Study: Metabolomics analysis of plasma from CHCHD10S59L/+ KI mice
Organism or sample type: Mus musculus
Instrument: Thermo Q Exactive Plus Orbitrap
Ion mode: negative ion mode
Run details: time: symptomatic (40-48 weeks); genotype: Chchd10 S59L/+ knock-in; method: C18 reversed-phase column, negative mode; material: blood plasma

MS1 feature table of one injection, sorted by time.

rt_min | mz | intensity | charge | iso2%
13.07 | 325.200 | 2.4e5 | - | -
13.07 | 317.952 | 2.2e5 | - | -
13.07 | 540.323 | 1.9e5 | - | -
13.07 | 592.267 | 1.8e5 | 1 | -
13.07 | 568.267 | 1.6e5 | 1 | -
13.07 | 130.983 | 1.5e5 | - | -
13.07 | 500.279 | 7.5e5 | 1 | 6
13.07 | 284.224 | 3.4e5 | - | -
13.07 | 607.307 | 2.1e5 | - | -
13.08 | 606.304 | 7.3e5 | - | -
13.08 | 249.964 | 2.4e5 | - | -
13.08 | 742.279 | 1.5e5 | - | -
13.09 | 335.221 | 7.7e5 | 1 | -
13.09 | 403.208 | 3.1e5 | 1 | -
13.09 | 508.877 | 2.8e5 | 1 | 40
13.09 | 461.277 | 2.6e5 | 1 | -
13.09 | 143.107 | 1.9e5 | - | -
13.10 | 285.208 | 3.1e5 | - | -
13.10 | 141.091 | 2.5e5 | - | -
13.11 | 323.107 | 1.7e5 | - | -
13.11 | 330.900 | 1.6e5 | - | -
13.11 | 334.907 | 1.5e5 | - | -
13.11 | 567.318 | 1.4e5 | - | -
13.11 | 297.244 | 8.0e5 | 1 | -
13.12 | 421.282 | 1.6e5 | - | -
13.13 | 146.960 | 6.2e5 | - | -
13.13 | 114.989 | 1.9e5 | - | -
13.14 | 680.319 | 1.9e5 | - | -
13.15 | 566.337 | 3.9e5 | - | -
13.15 | 656.319 | 2.4e5 | 1 | -
13.15 | 700.307 | 4.3e5 | 1 | -
13.15 | 100.925 | 3.5e5 | - | -
13.15 | 100.932 | 2.2e5 | - | -
13.16 | 246.887 | 1.7e5 | - | -
13.16 | 489.246 | 1.4e5 | - | -
13.16 | 298.239 | 1.4e5 | - | -
13.17 | 421.258 | 4.0e5 | 1 | -
13.17 | 633.323 | 3.3e5 | 1 | -
13.17 | 114.989 | 1.6e5 | - | -
13.18 | 337.200 | 2.8e5 | 1 | -
13.18 | 768.295 | 2.0e5 | - | -
13.18 | 268.869 | 1.7e5 | - | -
13.19 | 367.247 | 2.4e5 | 1 | -
13.21 | 266.919 | 1.6e5 | - | -
13.21 | 660.255 | 5.0e5 | 1 | -
13.21 | 243.197 | 3.6e5 | - | -
13.22 | 612.254 | 3.5e5 | - | -
13.22 | 728.242 | 1.9e5 | 1 | -
13.22 | 704.242 | 2.2e5 | - | -
13.22 | 114.989 | 2.0e5 | - | -
13.22 | 624.205 | 1.6e5 | 1 | -
13.23 | 526.315 | 6.1e5 | 1 | -
13.23 | 680.242 | 2.2e5 | 1 | -
13.23 | 600.205 | 1.4e5 | 1 | -
13.23 | 333.221 | 6.1e5 | 1 | -
13.23 | 636.254 | 4.5e5 | 1 | -
13.23 | 580.340 | 4.2e5 | 1 | -
13.23 | 249.186 | 2.4e5 | - | -
13.24 | 401.208 | 1.7e5 | - | -
13.24 | 413.292 | 4.5e5 | 1 | -
13.24 | 545.273 | 3.2e5 | 1 | -
13.25 | 398.230 | 5.9e5 | - | -
13.25 | 295.228 | 3.4e5 | 1 | -
13.25 | 457.333 | 2.6e5 | - | -
13.25 | 249.150 | 2.3e5 | 1 | -
13.25 | 193.090 | 1.7e5 | - | -
13.25 | 342.172 | 8.3e5 | 1 | -
13.25 | 407.281 | 6.6e5 | 1 | -
13.25 | 443.350 | 3.7e5 | 1 | -
13.27 | 399.222 | 1.4e5 | - | -
13.27 | 274.886 | 1.4e5 | - | -
13.27 | 452.279 | 4.8e5 | 1 | -
13.27 | 465.215 | 4.1e5 | - | -
13.27 | 461.328 | 1.7e5 | 1 | -
13.27 | 401.255 | 1.6e5 | - | -
13.27 | 347.260 | 1.4e5 | - | -
13.28 | 184.915 | 4.2e5 | - | -
13.29 | 325.170 | 1.8e5 | - | -
13.29 | 146.922 | 1.4e5 | - | -
13.30 | 358.261 | 1.6e5 | - | -
13.31 | 748.307 | 5.2e5 | - | -
13.31 | 489.300 | 2.7e5 | - | -
13.31 | 101.023 | 2.2e5 | - | -
13.31 | 444.974 | 1.7e5 | - | -
13.31 | 313.112 | 1.8e5 | - | -
13.32 | 351.203 | 2.6e5 | - | -
13.32 | 503.339 | 2.5e5 | 1 | -
13.32 | 552.309 | 1.6e5 | - | -
13.32 | 457.333 | 4.7e5 | 1 | -
13.32 | 525.320 | 2.6e5 | - | -
13.32 | 816.294 | 1.8e5 | 1 | -
13.32 | 658.326 | 1.5e5 | - | -
13.32 | 749.310 | 2.0e5 | - | -
13.32 | 462.308 | 2.0e5 | 1 | -
13.33 | 145.050 | 4.9e5 | - | -
13.33 | 578.303 | 2.0e5 | - | -
13.33 | 342.114 | 2.0e5 | - | -
13.33 | 528.310 | 1.8e5 | - | -
13.33 | 674.278 | 1.4e5 | - | -
13.34 | 724.307 | 5.0e5 | 1 | 15
